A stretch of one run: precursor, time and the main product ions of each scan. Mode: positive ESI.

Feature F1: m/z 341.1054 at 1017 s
strong (>30%): 108.9663 160.9686 196.9619 202.9167 204.9541 252.0163
medium (5-30%): 105.0357 139.0206 154.8934 178.0329 182.9025 184.8936 194.8814 201.9615 203.1866 220.9060 241.0829 284.1266

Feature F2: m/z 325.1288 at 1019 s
strong (>30%): 153.0217 202.9045 220.9199 244.8711
medium (5-30%): 102.9214 112.0421 117.0723 131.0002 131.9484 140.9481 152.9832 160.9600 178.9447 192.0178 194.0432 198.9000 221.9271 223.0942

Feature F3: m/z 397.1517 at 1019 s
strong (>30%): 114.0531 119.0846 136.0636 138.9673 187.1315 188.9032 208.9938 302.8393 339.1583
medium (5-30%): 111.0390 192.9746 207.8759 218.8850 224.8764 234.9152 280.8933 344.8368 345.9568

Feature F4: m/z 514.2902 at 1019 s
strong (>30%): 100.0437 113.0654 225.0640 289.9109 457.8096
medium (5-30%): 112.0941 160.1188 212.0342 259.1613 275.2661 285.0993 297.1834 350.0854 351.8925 357.8490 367.8026 374.7679 426.3335

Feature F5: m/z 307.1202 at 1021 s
strong (>30%): 118.0415 146.0345 161.0603 189.0568 202.0291 217.0489
medium (5-30%): 101.0497 103.0521 105.0299 128.0618 133.0674 133.9973 160.0471 162.0618 174.0324 175.0340 218.0546 229.0521

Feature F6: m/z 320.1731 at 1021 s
strong (>30%): 100.0482 141.8852 154.9745 160.1095
medium (5-30%): 105.9439 112.9695 135.9702 140.9610 142.0706 162.0272 162.9118 182.9064 184.9213 200.9710 202.9036 221.8661 256.8473 278.0569

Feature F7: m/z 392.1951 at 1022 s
strong (>30%): 100.0487 114.0827 118.9153 124.9564 140.9129 156.9520 169.0463 178.9465 204.8822 207.1200 232.8652 242.8978 250.8977 287.8722 296.8972 340.8517
medium (5-30%): 159.0618 300.8715

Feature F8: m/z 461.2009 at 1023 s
strong (>30%): 283.1204
medium (5-30%): 254.0828 255.1226 282.1151 284.1265 285.1335 299.1155 311.1482 312.1584 313.1620

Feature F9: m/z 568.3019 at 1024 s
strong (>30%): 100.0470
medium (5-30%): 100.1136 168.0697 225.0845 246.9928 264.9979 267.0044 269.0880 305.8121 319.0802 344.9109 360.8640 398.7853 442.1705 444.9455 461.1887 480.8640 484.1881

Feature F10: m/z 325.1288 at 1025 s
strong (>30%): 111.8801 111.9740 140.9469 146.9291 165.8762 184.9030 185.9712 202.9075 220.9194 310.0546
medium (5-30%): 132.9169 140.9073 141.9122 156.9613 176.8902 204.9178 206.9359 208.9273

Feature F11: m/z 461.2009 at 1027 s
strong (>30%): 283.1208
medium (5-30%): 254.0788 255.1211 282.1138 284.1233 285.1353 299.1158 311.1549 312.1569
weak (<5%): 313.1651

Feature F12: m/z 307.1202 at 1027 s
strong (>30%): 118.0423 146.0376 161.0585 189.0524 202.0283 217.0484
medium (5-30%): 103.0531 124.0600 133.0671 134.0017 145.0659 174.0296 184.9002 202.9123 203.0321 218.0521 224.9023 229.0559

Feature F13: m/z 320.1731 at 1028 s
strong (>30%): 100.0477 110.0743 114.9966 124.9354 128.9421 149.0325 176.9646 183.9025 239.8542
medium (5-30%): 101.0469 118.0425 121.9623 167.0677 177.0119 202.9031 206.8826 217.0448 217.2627

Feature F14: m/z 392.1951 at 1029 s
strong (>30%): 120.0835 123.0592 130.9817 136.0579 176.9933 186.9748 196.8592 204.8742 219.9015 244.8702 262.8863 274.8491 282.8915 302.8289
medium (5-30%): 100.0432 101.0243 166.9191 338.0710

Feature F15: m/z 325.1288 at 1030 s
strong (>30%): 184.8996 201.9163 202.9083
medium (5-30%): 105.0679 111.0480 127.8863 130.9573 138.9745 148.9453 160.9431 162.9095 176.8882 200.9731 204.8687 220.9194 252.9966 262.8784 280.0147

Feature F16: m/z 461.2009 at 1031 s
strong (>30%): 283.1208
medium (5-30%): 254.0813 255.1214 256.1292 282.1151 284.1252 285.1339 299.1165 311.1505 312.1602 313.1692

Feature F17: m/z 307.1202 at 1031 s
strong (>30%): 146.0356 161.0590 189.0548 202.0258 217.0524
medium (5-30%): 102.9424 103.0563 105.0707 118.0417 133.0641 134.0019 145.0276 145.0680 158.0354 162.0630 174.0348 202.9114 218.0505

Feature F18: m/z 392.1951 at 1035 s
strong (>30%): 100.0472 108.0409 136.0599 155.9029 257.9006 259.9200 286.8500 288.8656 300.9437
medium (5-30%): 108.0801 117.0514 122.9431 138.1773 148.0417 159.0412 272.8363 282.8716 356.9353

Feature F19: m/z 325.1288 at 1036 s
strong (>30%): 126.8764 140.9094 140.9506 152.9234 156.9512 175.8937 184.9002 202.9069
medium (5-30%): 119.0870 133.9747 134.9148 160.9617 200.9306 204.9254 214.8611 220.9144 228.9028 305.8220

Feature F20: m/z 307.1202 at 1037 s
strong (>30%): 146.0380 161.0599 189.0553 217.0513
medium (5-30%): 103.0553 105.0684 113.0396 118.0421 133.0665 133.9967 145.0628 162.0636 174.0308 202.0230 202.9090 203.0275 218.0547 229.0525

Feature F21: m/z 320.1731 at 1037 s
strong (>30%): 100.0474 102.9493 112.9631 120.9173 202.9104 220.9228
medium (5-30%): 105.0728 113.0157 144.9182 148.9577 169.9497 174.9137 184.9981 187.0633 187.0884 196.9778 197.0822 231.0200

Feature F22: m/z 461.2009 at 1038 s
strong (>30%): 283.1224 311.1503
medium (5-30%): 136.0575 150.1161 166.0932 211.0541 243.9900 255.1209 269.1336 272.8550 284.1251 285.1232 290.9194 299.1091 300.1172 312.1634 313.1630 331.0808

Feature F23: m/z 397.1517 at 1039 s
strong (>30%): 105.0704 115.9727 123.0763 136.0606 184.8952 220.8751 220.9181 236.9338 256.9063 262.8653 330.9520
medium (5-30%): 138.9707 144.9370 205.9137 216.9398 222.9136 266.9175 320.8725

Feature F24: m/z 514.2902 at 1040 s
strong (>30%): 103.0312 117.0498 118.0578 234.0833 254.0822 315.1823 336.8986 363.9019
medium (5-30%): 195.1080 197.0802 216.1324 220.0654 227.1510 322.9160 326.1630 356.1998 398.1183 398.8058

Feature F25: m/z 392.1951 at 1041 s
strong (>30%): 100.0478
medium (5-30%): 119.0076 136.0028 136.0562 202.9557 223.0435 232.8680 234.0099 242.8826 256.1086 258.8742 259.9282 276.8973 278.8635 288.9265 298.8605 300.8620 303.1032

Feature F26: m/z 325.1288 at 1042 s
strong (>30%): 127.9960 131.8799 132.9140 133.1027 140.9106 149.9528 150.9580 160.9616 176.9135 196.9622 202.9100 220.9229 239.1148
medium (5-30%): 132.0800 138.9581 154.9637 186.9205 208.1318

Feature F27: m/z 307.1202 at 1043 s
strong (>30%): 133.0658 161.0609 202.0254 217.0493
medium (5-30%): 103.0562 113.0003 115.0522 118.0414 128.0257 131.0487 133.9994 146.0354 147.0374 171.0448 175.9340 189.0553 191.0617 218.0511

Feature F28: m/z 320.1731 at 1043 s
strong (>30%): 100.0467 111.0420 121.0622 125.0588 130.9628 131.0292 178.0471 202.9078 224.8862
medium (5-30%): 148.8399 149.0257 150.9489 160.9297 162.9572 184.8896 206.8265 246.7955 257.0825

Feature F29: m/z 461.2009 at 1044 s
strong (>30%): 283.1224 284.1282 284.8800 299.1115 301.0798 312.1608
medium (5-30%): 120.0761 136.0612 137.0436 198.9370 219.8003 220.9187 225.1295 244.9846 256.1169 297.0870 351.0743 354.0728

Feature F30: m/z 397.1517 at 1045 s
strong (>30%): 144.9556 162.0339 179.0664 196.9377 207.1008 243.0664 280.8948 322.8575 325.1180
medium (5-30%): 100.0504 108.0435 202.8779 218.8690 221.9292 249.8729 261.1417 274.0772 274.9328

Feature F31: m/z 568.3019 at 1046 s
strong (>30%): 100.0459 153.0561 163.1498 212.1354 217.0450 368.9723 371.9176 417.9316 563.7644
medium (5-30%): 125.0615 169.1087 181.0528 324.8697 327.0775 425.3059 437.1254 493.7886 541.1971

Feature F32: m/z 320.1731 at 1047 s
strong (>30%): 100.0538 116.9746 145.0237 160.0719 202.9082
medium (5-30%): 101.0429 105.0675 114.8782 115.0339 122.0616 125.0601 142.9473 144.9145 162.9091 168.9572 208.0423 222.8803 288.3031

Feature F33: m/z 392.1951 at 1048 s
strong (>30%): 106.9627 121.0712 137.9927 152.9038 156.8893 164.1023 171.0698 179.9183 185.8930 186.9132 228.8738 269.8410 277.0919
medium (5-30%): 161.0869 203.1375 220.8870 268.8431 310.1286

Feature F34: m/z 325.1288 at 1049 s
strong (>30%): 128.8692 170.8682 176.9567 184.9015 202.9095 220.9198
medium (5-30%): 101.0297 112.9744 118.9174 124.9312 133.0999 164.9262 171.8663 172.8597 192.9232 200.9264 221.1176 313.3376

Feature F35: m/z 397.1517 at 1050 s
strong (>30%): 116.9422 119.0849 129.0747 136.0631 197.0817 245.1139 248.9038 253.8418 258.8986 260.0506 260.8249 280.8751 302.8624
medium (5-30%): 108.9608 169.1046 184.0679 220.9229 276.8987

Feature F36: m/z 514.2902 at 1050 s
strong (>30%): 150.0642 215.1280 310.8650 388.9358
medium (5-30%): 100.0715 114.1014 117.0527 170.1907 223.1400 282.8221 367.8790 388.0863 392.8362 427.4483 458.1934 486.8178 504.3774 505.2950

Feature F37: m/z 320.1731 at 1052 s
strong (>30%): 100.0450 102.9446 118.9124 134.8964 144.9380 220.9155 242.8627
medium (5-30%): 101.0642 111.0390 128.9389 139.1250 149.0195 156.9292 170.9403 172.9244 196.9648 217.9254 237.9938

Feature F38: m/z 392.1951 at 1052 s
strong (>30%): 100.0459 104.0657 107.0831 130.9564 139.1055 168.8734 258.8893 259.8942
medium (5-30%): 103.0520 108.0459 112.9749 138.0237 192.0645 208.9195 215.0816 220.9135 249.8544 286.0127

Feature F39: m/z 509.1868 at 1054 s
strong (>30%): 283.1220 311.1481
medium (5-30%): 114.8537 167.0857 171.9244 213.0633 225.0576 261.8833 262.1404 278.1191 282.1129 288.8238 311.0208 316.9945 324.8895 359.9459 393.1160 420.0974

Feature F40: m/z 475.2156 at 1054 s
strong (>30%): 100.1010 168.1033 170.0544 237.2195 260.8519 301.0819 308.8523 310.7944 345.8892
medium (5-30%): 101.0245 137.0550 196.0520 227.1389 285.1453 295.0300 322.8456 333.1975 378.1286

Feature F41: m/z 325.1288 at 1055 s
strong (>30%): 202.9103
medium (5-30%): 103.0430 107.0839 109.1046 111.0784 128.8721 147.9513 171.9247 177.9138 178.8788 180.8614 180.9677 196.0794 209.9262 225.0688 238.8632 244.8686 254.1121

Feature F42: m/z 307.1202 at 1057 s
strong (>30%): 161.0564 202.0289 217.0513
medium (5-30%): 105.0698 118.0448 119.0420 130.9663 133.0658 134.0033 146.0398 162.0601 174.0331 189.0526 190.0537 203.0304 218.0529 229.0471
weak (<5%): 160.0565

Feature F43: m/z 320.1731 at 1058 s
strong (>30%): 100.0473 120.9527 123.0418 125.0591 129.0616 136.0533 139.9612 140.9538 149.0251 155.8984 156.9574 198.0698 198.9322
medium (5-30%): 151.0362 152.8974 177.0543 196.0811 202.9109

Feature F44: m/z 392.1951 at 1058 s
strong (>30%): 100.0477 137.0690 198.8823 236.9243 256.8335 293.8524
medium (5-30%): 100.1035 100.9447 119.0258 136.0608 157.8839 160.9960 186.9192 216.9150 222.9260 269.8950 284.0286 320.1509

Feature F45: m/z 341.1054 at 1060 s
strong (>30%): 202.9067 220.9161
medium (5-30%): 100.9715 112.1079 122.9334 132.9947 135.0563 140.9509 151.0724 152.9290 176.9516 184.9335 187.8791 197.0750 209.9611 245.9103 252.9835 304.8437

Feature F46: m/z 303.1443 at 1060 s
strong (>30%): 100.9316 103.0522 133.0635 142.1561 146.0286 161.0609 164.9593 174.0259 189.0485 196.9653 217.0547 229.0497
medium (5-30%): 110.9634 111.1263 118.0401 152.9205 155.0499 169.9165

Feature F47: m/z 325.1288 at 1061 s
strong (>30%): 104.1092 107.0638 133.9223 139.9153 152.9762 162.9031 180.0329 184.8954 202.9038 202.9457 220.9200 226.0874 233.0844
medium (5-30%): 111.8742 140.9567 163.9294 180.9323 244.8698

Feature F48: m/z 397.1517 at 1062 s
strong (>30%): 182.9679 192.0306 214.8556 220.9103 233.0069 237.9171 240.8285 254.8414
medium (5-30%): 120.0793 160.9312 167.0932 191.0599 195.0463 234.9422 244.8888 258.9076 280.8760 361.3850

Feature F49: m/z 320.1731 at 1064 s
strong (>30%): 100.0471 103.0169 132.9715 156.9512
medium (5-30%): 103.9567 110.9534 120.9946 122.9491 143.9086 153.0495 161.8937 170.9355 174.9091 178.8991 200.0489 200.9585 202.9149 233.0939

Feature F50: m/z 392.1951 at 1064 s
strong (>30%): 108.0440 112.9630 165.0522 240.8480 258.0402 328.7672
medium (5-30%): 100.0476 131.0668 136.0566 144.9766 154.9046 168.9654 200.9612 213.8621 242.8882 243.7256 244.9409 261.8081

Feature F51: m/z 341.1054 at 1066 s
strong (>30%): 133.9649 154.9616 174.9969 195.9116 202.9065
medium (5-30%): 107.0682 108.9593 110.9594 117.0377 129.9641 140.9109 173.0396 173.8748 194.9059 196.9746 200.0092 220.9322 269.0160

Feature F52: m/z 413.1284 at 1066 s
strong (>30%): 136.0597 169.0722 202.9072 220.9176 251.0004 254.8440 262.8246 264.9508 282.8878 302.8554
medium (5-30%): 122.0560 137.0550 138.0595 217.8393 280.8886 295.8911 300.8761 325.1186

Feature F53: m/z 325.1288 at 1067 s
strong (>30%): 202.9088
medium (5-30%): 121.9972 126.8743 127.0801 129.0722 156.9778 159.8990 160.9540 164.9288 171.9685 184.8970 188.9254 209.8484 214.8680 220.9234 247.8813 256.0053 263.8626

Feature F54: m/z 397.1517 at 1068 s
strong (>30%): 128.9451 143.0984 150.1338 162.0701 166.9606 189.9371 202.9361 210.8539 218.9798 226.9828 233.8787 236.8395 236.8781 260.9232 266.9233 280.9044 312.0465 322.8630

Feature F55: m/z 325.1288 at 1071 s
strong (>30%): 155.8922 202.9144
medium (5-30%): 108.9631 126.8814 131.9801 140.9545 146.9747 147.0222 147.1882 168.9030 171.8676 179.8732 190.9476 192.0863 200.9166 213.0450 219.8866 220.9222

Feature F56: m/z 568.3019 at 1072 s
strong (>30%): 100.0479 156.1191 172.0714 200.1015 221.0437 234.0455 237.1201 266.9201 344.9679 353.8968 441.7899 445.2108
medium (5-30%): 101.0601 113.0646 123.0881 269.1301 416.3277 464.7129

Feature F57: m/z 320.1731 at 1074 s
strong (>30%): 100.0438 109.0251 120.9442 140.9577 142.9458 156.9527 160.9208 171.0611 173.9113 179.0235 183.0495 196.9592 202.9109 220.9136
medium (5-30%): 118.9243 128.9474 158.9956 188.9259

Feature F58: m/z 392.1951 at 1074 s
strong (>30%): 100.0486 126.9069 136.0613 152.9024 273.8303
medium (5-30%): 113.0034 123.0402 126.9364 158.9531 165.1252 178.0767 205.8637 216.8972 227.8610 232.9337 242.8834 277.1382 330.0408

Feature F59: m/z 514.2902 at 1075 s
strong (>30%): 117.0534 134.0885 163.0211 163.0789 215.1223 239.1269
medium (5-30%): 100.0473 119.0319 137.0608 138.0556 182.9668 197.1360 273.9150 273.9772 279.1692 326.8839 361.6918 436.8382

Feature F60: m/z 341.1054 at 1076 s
strong (>30%): 127.0745 186.9149 200.1180 202.9069 211.0246 214.8209 220.9119
medium (5-30%): 123.9685 139.1115 142.9653 144.9452 160.9554 165.0091 188.9121 190.9448 205.0111 206.1588 207.8332

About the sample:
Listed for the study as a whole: Human, Rat, Mouse, Monkey
MS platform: 6530 QTOF/MS
Material: liver microsomes
Time: 4 h
Title: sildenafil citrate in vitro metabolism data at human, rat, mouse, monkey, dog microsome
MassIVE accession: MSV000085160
